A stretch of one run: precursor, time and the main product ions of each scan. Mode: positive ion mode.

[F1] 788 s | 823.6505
162.957 [210] 164.004 [175] 184.073 [999] 185.077 [197] 252.267 [225] 264.271 [404]
364.368 [210] 494.566 [309] 495.568 [180] 616.607 [227] 628.596 [704] 630.614 [192]
646.614 [342] 742.162 [175] 764.588 [167] 766.580 [315] 808.662 [352] 823.650 [694]

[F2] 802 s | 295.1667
79.992 [152] 93.131 [200] 115.968 [271] 117.957 [304] 169.073 [152] 171.140 [143]
192.921 [140] 193.067 [197] 198.107 [140] 200.065 [203] 212.109 [164] 213.111 [999]
214.093 [155] 214.116 [239] 222.090 [134] 239.094 [170] 254.130 [176] 255.141 [155]

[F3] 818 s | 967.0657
95.082 [79] 114.995 [112] 129.974 [76] 315.879 [93] 334.947 [83] 388.054 [93]
565.965 [82] 635.619 [97] 642.307 [96] 828.678 [79] 837.341 [87] 870.016 [79]
878.933 [80] 894.881 [89] 922.007 [999] 923.012 [205] 924.022 [104] 927.486 [80]

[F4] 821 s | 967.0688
220.992 [99] 223.205 [122] 230.994 [103] 460.088 [112] 628.055 [101] 732.624 [144]
741.994 [133] 762.136 [101] 777.230 [103] 783.416 [116] 787.198 [105] 809.337 [120]
822.659 [99] 890.136 [120] 922.013 [999] 922.197 [94] 923.011 [223] 924.006 [95]

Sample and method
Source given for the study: Pseudomonas aeruginosa group
MS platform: maXis
Run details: setting: pH 7.5; material: sputum culture in artificial CF medium
Project: WinCF pH Experiments
